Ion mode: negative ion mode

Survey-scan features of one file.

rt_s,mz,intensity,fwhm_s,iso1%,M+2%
2022,224.763,1.5e3,27,-,-
2022,178.815,1.3e3,15,-,-
2022,949.869,1.2e3,10,-,-
2022,278.918,1.2e3,27,-,-
2024,1389.625,1.7e4,15,70,-
2024,1112.511,7.5e3,12,66,-
2024,1041.645,3.0e3,81,72,40
2027,1320.660,1.4e3,12,-,-
2027,571.074,1.4e3,156,-,-
2027,1137.669,1.2e3,30,-,-
2029,727.384,6.2e3,316,-,-
2029,905.241,2.5e3,10,48,-
2029,416.908,1.6e3,69,-,-
2029,276.921,1.2e3,74,-,-
2031,655.284,2.6e3,17,-,-
2031,316.948,1.4e3,166,-,-
2034,349.106,5.7e3,200,-,-
2034,1373.632,3.7e3,12,71,-
2034,484.078,2.8e3,39,-,-
2034,444.091,2.0e3,184,-,-
2036,1289.609,3.1e3,13,41,-
2036,947.455,2.0e3,17,-,-
2036,946.506,1.7e3,15,49,-
2039,356.934,2.1e3,53,-,-
2041,779.316,1.6e4,15,39,-
2041,839.264,6.0e3,12,50,-
2041,851.358,2.1e3,10,-,-
2041,530.899,1.4e3,26,-,-
2044,801.298,1.6e3,31,-,-
2046,999.240,3.6e3,11,-,-
2046,967.230,3.2e3,11,-,-
2046,310.422,2.3e3,11,-,-
2046,667.227,1.3e3,26,-,-
2048,1341.584,1.2e4,9,65,-
2048,732.313,8.1e3,11,61,-
2048,750.295,7.8e3,9,50,-
2048,1421.648,7.6e3,23,-,-
2048,953.234,7.3e3,16,41,-
2048,1419.631,6.4e3,11,78,-
2048,465.628,5.3e3,11,-,-
2048,803.283,5.0e3,11,62,-
2048,1151.223,3.9e3,11,-,-
2048,693.297,3.6e3,17,82,-
2048,667.300,3.6e3,14,69,-
2048,569.076,1.9e3,35,-,-
2048,1050.298,1.5e3,76,-,-
2050,1255.562,3.8e3,11,-,-
2050,1489.635,2.5e3,20,62,-
2053,1243.600,4.0e3,16,72,-
2053,728.306,2.3e3,27,71,-
2053,180.973,1.2e3,27,-,-
2055,687.316,8.0e3,13,54,-
2055,767.315,6.7e3,18,79,-
2055,1094.541,4.7e3,13,-,-
2055,710.319,4.0e3,18,-,-
2055,366.662,2.5e3,13,-,-
2055,1412.616,1.9e3,11,102,-
2055,834.364,1.6e3,36,-,-
2057,1375.630,1.5e4,13,64,28
2057,752.309,1.0e4,11,65,-
2057,1422.650,5.0e3,25,69,-
2057,820.304,5.0e3,20,74,-
2057,713.301,3.0e3,13,-,-
2057,359.160,2.1e3,13,-,-
2057,1391.123,2.1e3,18,-,-
2057,962.499,1.9e3,20,-,-
2057,329.699,1.7e3,184,-,-
2059,806.298,6.5e3,11,-,-
2059,889.243,4.8e3,11,-,-
2059,1433.546,3.8e3,13,-,-
2059,806.798,3.1e3,25,-,-
2059,829.322,2.0e3,22,-,-
2062,1431.546,3.0e3,18,-,-
2062,688.273,1.7e3,9,-,-
2062,222.765,1.6e3,29,-,-
2066,1240.598,1.1e4,16,63,22
2066,523.240,4.8e3,13,-,-
2066,1158.535,3.5e3,13,-,-
2066,1247.545,2.6e3,16,-,-
2066,605.786,1.5e3,13,-,-
2068,1095.524,5.4e3,16,-,-
2068,1325.556,2.0e3,13,-,-
2068,1080.518,1.7e3,11,-,-
2068,497.202,1.2e3,13,-,-
2068,1279.555,1.2e3,9,-,-
2070,944.320,2.9e3,63,-,-
2070,901.243,2.8e3,14,-,-
2070,907.290,1.6e3,11,-,-
2070,477.234,1.6e3,18,-,-
2075,242.943,1.8e3,38,-,-
2077,667.225,1.4e4,15,34,-
2077,833.359,4.3e3,28,-,-
2077,917.234,3.0e3,23,-,-
2079,671.302,1.1e4,14,64,-
2079,1477.603,8.0e3,8,-,-
2079,838.283,7.6e3,12,-,-
2079,839.285,7.4e3,12,-,-
2079,753.315,7.2e3,12,-,-
2079,358.906,7.1e3,12,-,-
2079,716.299,5.1e3,9,-,-
